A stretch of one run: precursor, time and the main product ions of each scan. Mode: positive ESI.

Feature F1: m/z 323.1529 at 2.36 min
major, > 20 %	186.0225 199.0134 238.0280 267.2685 271.1274 278.9914 282.9806 284.8951 289.1122 299.9953 303.2994 307.1547 308.1459 321.2356

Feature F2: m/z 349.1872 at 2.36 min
major, > 20 %	86.0411 153.0487 159.1242 180.1077 187.0605 208.1174 218.1752 253.0897 274.9149 277.2690 307.0569 311.1254 325.9442 327.1631

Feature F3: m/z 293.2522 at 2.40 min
major, > 20 %	115.9603 118.9405 135.0482 142.1289 160.1362 180.0755 227.8484 259.0565 273.2147 274.0773 274.1366 291.0829 291.1692 291.2337

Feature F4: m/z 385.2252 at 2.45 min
major, > 20 %	104.0172 127.0374 141.0935 160.9685 191.0787 225.1492 242.8769 258.1050 271.0898 338.0478 369.8300 371.2263 372.3173 383.2051

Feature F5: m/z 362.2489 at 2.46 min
major, > 20 %	177.0699 209.0530 214.9750 222.0784 242.0712 250.0993 258.9047 264.1207 267.0327 292.0716 298.9055 305.0291 316.1273 360.1133

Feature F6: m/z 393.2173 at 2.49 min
major, > 20 %	100.8653 128.9032 149.0287 231.0903 238.9603 263.9102 265.1692 271.8926 310.7198 347.1897 349.0003 361.3639 365.7307 371.2079

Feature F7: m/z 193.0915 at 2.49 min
major, > 20 %	107.0689 131.0521 139.1243 139.9822 149.9690 157.9105 158.9198 167.9778 174.9973 176.9982 190.9629 191.0647

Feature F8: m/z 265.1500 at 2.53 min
major, > 20 %	147.1459 157.0987 170.1743 181.0260 182.9022 182.9533 187.8681 199.1183 222.9416 224.9754 227.0785 228.0811 231.1142 249.1587

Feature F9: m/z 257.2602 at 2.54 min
major, > 20 %	81.9593 159.1404 161.0715 166.9219 167.0711 167.9157 191.1442 195.1178 211.0626 213.9231 223.0545 235.0268 250.0358 255.1239

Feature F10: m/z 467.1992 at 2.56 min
major, > 20 %	99.0469 110.9557 144.9890 202.9608 207.1980 237.2804 271.0922 279.0853 342.9301 379.8213 394.9970 400.0593 429.0260 441.8560

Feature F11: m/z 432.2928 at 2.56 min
major, > 20 %	109.1002 127.9492 185.9502 206.8545 238.0196 265.0100 319.1729 361.2612 385.0629 394.2342 397.2386 413.9322 415.2570 429.1620

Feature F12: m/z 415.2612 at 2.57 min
major, > 20 %	119.8375 130.0918 136.0108 136.0781 140.0668 179.8205 221.9207 267.2726 283.0785 291.0447 298.0419 336.9793 389.2198 413.3256

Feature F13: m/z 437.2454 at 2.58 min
major, > 20 %	146.9697 185.1642 219.0341 235.0634 267.0125 269.0224 280.0535 288.0956 314.7484 331.8813 356.2036 384.7038 394.0841 394.2303

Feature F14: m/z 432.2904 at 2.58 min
major, > 20 %	132.9649 150.9133 177.1065 221.0560 239.9761 303.0923 321.1882 327.0884 361.0948 395.2028 401.1187 415.2547 416.2566 430.2463

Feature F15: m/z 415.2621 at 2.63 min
major, > 20 %	132.8963 177.0486 177.1089 187.1110 223.1143 226.1054 242.1050 310.0117 316.9697 323.1638 356.0089 366.8695 371.2328 397.2195

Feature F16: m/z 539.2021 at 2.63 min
major, > 20 %	166.1339 167.0688 248.0766 261.8423 283.0589 283.2665 360.9329 422.0979 467.4512 488.7429 490.0327 507.4968 507.9941 536.1758

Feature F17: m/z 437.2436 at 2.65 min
major, > 20 %	123.0479 153.0010 162.0836 237.1001 268.9055 294.9760 317.8916 367.1936 390.9587 396.2803 401.9729 406.6822 429.9136 434.2026

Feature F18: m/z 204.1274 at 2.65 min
moderate, 5–20 %	132.0992 141.9621 159.1156 181.9484 184.9697 186.1270 202.0439
major, > 20 %	142.0854 145.9322 158.1182 162.9867 165.0048 174.0248 186.9649

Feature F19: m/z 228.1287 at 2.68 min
major, > 20 %	115.0743 147.1244 157.0890 157.9906 167.1125 175.9964 180.0638 181.0584 181.1602 182.1578 203.0548 209.1565 226.1068 226.1324

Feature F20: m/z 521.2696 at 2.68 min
major, > 20 %	151.0417 205.0502 243.0007 254.1369 265.1402 279.1191 284.0206 314.0222 327.0459 365.0995 460.9691 480.4948 500.4788 510.0054

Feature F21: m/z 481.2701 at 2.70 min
major, > 20 %	91.0601 250.9779 267.0943 278.0895 308.1298 309.1073 309.1366 314.3255 315.1206 324.0660 399.2050 400.3986 437.2971 442.2711

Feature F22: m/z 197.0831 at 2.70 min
moderate, 5–20 %	148.9377
major, > 20 %	142.0759 146.9724 154.9714 156.9669 163.0705 166.8811 168.0631 175.0290 181.1709 190.0869 195.1252 197.0816

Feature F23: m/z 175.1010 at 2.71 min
major, > 20 %	90.9557 92.9035 111.0880 117.0550 131.9278 138.1216 149.0154 155.1003 157.0869 157.1265 158.0093 158.1218 161.1274 173.0750

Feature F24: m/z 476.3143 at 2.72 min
moderate, 5–20 %	120.0797 177.1124 254.0514 265.1760 274.9727 283.1562 316.0885 444.2990 461.2870
major, > 20 %	103.0473 205.1472 221.1572 435.4742 459.2776

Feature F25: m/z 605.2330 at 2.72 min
major, > 20 %	157.0692 160.0558 217.7555 224.0070 257.1308 258.1113 303.1519 361.0515 444.0810 481.8874 505.0612 537.9193 598.7984 603.2156

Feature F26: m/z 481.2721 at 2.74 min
major, > 20 %	108.0204 110.9749 155.1153 164.1600 167.0690 235.0947 267.1856 322.0813 363.7856 403.1470 404.1064 449.5491 464.2394 471.4139

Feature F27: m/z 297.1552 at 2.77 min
major, > 20 %	107.0506 115.0595 125.0604 128.8922 149.9912 150.8600 214.0367 215.0977 220.0343 225.0973 257.0895 257.2450 258.0859 267.0914

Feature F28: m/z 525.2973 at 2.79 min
major, > 20 %	134.0874 157.0794 200.0608 201.1007 219.1045 249.0214 267.9507 306.0069 313.0875 344.1116 416.0823 417.0570 498.9985 523.2943

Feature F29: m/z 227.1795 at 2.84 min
moderate, 5–20 %	87.9784 131.9806 151.1120 161.9749 197.0941 203.9948 225.1494
major, > 20 %	107.0898 114.0948 137.0995 185.9853 209.1534 218.1710 227.1765

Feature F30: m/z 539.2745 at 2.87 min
major, > 20 %	137.9956 185.0458 265.1439 326.1942 331.1531 343.1017 432.0375 477.1603 480.4869 489.5052 509.1978 518.9998 537.3617 539.2702

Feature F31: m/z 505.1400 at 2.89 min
major, > 20 %	181.0587 211.1646 213.1818 230.0696 244.1346 255.0232 269.0332 287.1281 326.9709 354.2323 378.1532 412.3686 415.2546 457.5501

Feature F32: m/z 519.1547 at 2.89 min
major, > 20 %	111.8865 130.0424 164.0811 255.0200 297.0648 365.0697 370.1935 375.8351 433.4946 478.2259 480.4782 498.4785 517.1447 517.2035

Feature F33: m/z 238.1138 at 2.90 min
major, > 20 %	112.0297 120.0798 151.0973 151.1242 157.0295 174.0724 190.9991 192.0014 192.1065 200.0945 203.1403 206.0319 209.1396 218.0907

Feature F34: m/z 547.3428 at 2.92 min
major, > 20 %	95.0118 133.0880 133.1122 177.1152 193.1031 221.1414 228.0699 229.1018 341.9409 351.2053 388.3356 401.0087 427.5205 545.2023

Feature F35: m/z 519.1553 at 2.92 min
major, > 20 %	135.0338 181.0495 226.9504 277.7649 284.9743 313.0890 313.7513 432.6706 433.4739 463.0015 465.1147 487.1220 498.5141 514.3384

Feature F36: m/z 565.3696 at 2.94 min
major, > 20 %	167.0615 194.0556 205.0450 279.1198 341.0255 356.1113 367.1183 401.6786 403.1396 407.4379 478.1174 510.4876 520.4763 562.6298

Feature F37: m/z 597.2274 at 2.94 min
major, > 20 %	181.0507 205.0450 207.0816 226.0910 249.1126 281.0992 298.0432 340.0928 347.1786 435.1734 456.9756 511.1848 543.3103 567.1226

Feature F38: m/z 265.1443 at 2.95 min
major, > 20 %	123.1144 141.0701 171.0795 192.0704 214.0545 219.1500 227.1274 228.1332 234.0984 240.9337 245.1404 249.1110 263.1197 265.1441

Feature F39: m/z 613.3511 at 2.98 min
major, > 20 %	235.0948 255.0676 341.1318 342.8466 387.1523 446.4370 477.3255 501.8249 505.0887 505.5136 533.0989 535.6794 575.1968 610.5519

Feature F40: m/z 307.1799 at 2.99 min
major, > 20 %	101.1335 114.9550 158.9954 170.0918 177.0542 181.0105 212.8682 223.9686 279.1096 289.1987 296.1772 296.6842 305.1416 305.2589

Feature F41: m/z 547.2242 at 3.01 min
major, > 20 %	148.0602 166.0957 232.1295 339.0731 346.1779 367.8636 371.1741 378.1105 425.1662 440.4700 508.9630 508.9917 527.0065 544.1960

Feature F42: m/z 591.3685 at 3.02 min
major, > 20 %	132.1109 173.0787 173.9883 178.1334 181.0506 231.9658 245.0432 321.9279 405.3035 498.0919 503.1094 549.2720 586.2300 588.4321

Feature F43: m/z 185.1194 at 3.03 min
moderate, 5–20 %	97.9695 115.9662 123.0812 126.9679 127.1115 130.9698 141.9860 143.9596 145.9251 159.9709 165.1278 183.0993
major, > 20 %	141.9597 185.1169

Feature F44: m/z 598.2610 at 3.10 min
moderate, 5–20 %	127.0410 191.0691 203.0722 233.0854 330.1086
major, > 20 %	179.0695 190.0595 204.2563 205.0872 217.0916 265.1085 331.1181 371.1512 401.1559

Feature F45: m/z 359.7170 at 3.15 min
major, > 20 %	161.0923 195.0991 200.1058 247.9769 264.7520 285.0751 305.1025 309.0741 339.2858 340.1954 341.2091 345.2124 348.7187 357.2271

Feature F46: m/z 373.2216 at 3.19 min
major, > 20 %	133.0858 134.0874 135.1183 151.1560 177.1193 211.1720 286.1815 362.2271 362.7291 363.2225 370.7330 371.2383 371.6893 373.2177

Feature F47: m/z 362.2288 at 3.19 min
major, > 20 %	89.0605 149.0910 155.1030 177.1168 186.1247 199.1317 221.1465 221.1550 239.1486 242.1304 243.1523 265.8378 323.1038 343.2042

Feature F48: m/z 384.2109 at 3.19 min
major, > 20 %	107.0692 119.9251 188.1058 201.0132 217.1074 233.9582 260.0269 291.1172 334.0648 373.7114 381.1930 381.7099 382.1929 382.2258

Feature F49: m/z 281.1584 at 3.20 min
major, > 20 %	94.0426 127.8890 133.0641 163.0327 177.7805 205.0876 222.0491 224.0908 230.8701 245.0963 262.0748 263.1809 264.2440 279.0930

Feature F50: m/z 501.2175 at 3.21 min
major, > 20 %	131.0509 232.0144 242.8368 267.1046 303.0969 323.2290 331.0675 342.9315 349.0161 420.9631 464.2355 495.8831 499.1534 501.2109

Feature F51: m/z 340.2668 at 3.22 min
major, > 20 %	114.0905 123.0437 141.0889 172.0516 209.1663 226.1688 227.1755 228.1631 258.1564 303.0519 317.0626 331.2572 338.2018 338.3848

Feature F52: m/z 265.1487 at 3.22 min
major, > 20 %	125.0583 150.9433 167.0383 178.0141 196.0762 201.0189 201.2136 221.0717 240.9460 241.9199 249.1000 249.1502 259.0876 263.1260

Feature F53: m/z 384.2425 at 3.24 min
major, > 20 %	139.0777 146.0959 155.1064 168.1098 177.1152 199.1239 243.1472 265.1731 277.0855 295.2082 340.2065 357.8518 364.0972 365.2219

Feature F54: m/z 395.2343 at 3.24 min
major, > 20 %	115.9813 166.0958 177.1137 200.1287 210.1185 218.1465 254.1453 261.1286 273.9445 276.1532 307.1462 329.1659 329.6715 384.2312

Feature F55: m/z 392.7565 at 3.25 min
major, > 20 %	149.0247 166.0907 181.0829 210.1189 243.1446 243.8829 254.1328 276.1556 309.0532 319.1458 331.1762 384.2358 384.7353 391.1837

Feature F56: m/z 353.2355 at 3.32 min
major, > 20 %	151.0411 198.1012 233.8914 247.0692 249.8795 284.0749 292.9229 309.1583 311.1557 337.1708 345.8932 350.9333 351.1819 351.2800

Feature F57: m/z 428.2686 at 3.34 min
major, > 20 %	155.0958 177.1110 205.1336 221.1389 264.8885 311.1175 327.2126 337.0652 384.2533 404.3195 406.1901 406.2513 417.2284 425.2579

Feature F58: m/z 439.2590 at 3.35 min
major, > 20 %	177.1092 179.9576 188.1079 221.1401 243.1570 259.2065 274.1855 276.1560 298.1723 375.2188 428.2560 429.2641 431.2032 437.2703

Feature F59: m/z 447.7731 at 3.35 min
major, > 20 %	102.0683 202.0842 255.0268 291.0905 298.1741 308.0366 375.1147 414.4408 419.2264 434.8055 436.7708 437.2813 439.2513 439.7474

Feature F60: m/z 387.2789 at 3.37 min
moderate, 5–20 %	151.0413 191.0709 205.0765 206.1358 235.1166 251.1616 252.9591 282.0999 286.0540 291.1278 313.0473 344.1786 369.2721
major, > 20 %	205.1301

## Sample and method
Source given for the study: Homo sapiens
Instrument: maXis
Study: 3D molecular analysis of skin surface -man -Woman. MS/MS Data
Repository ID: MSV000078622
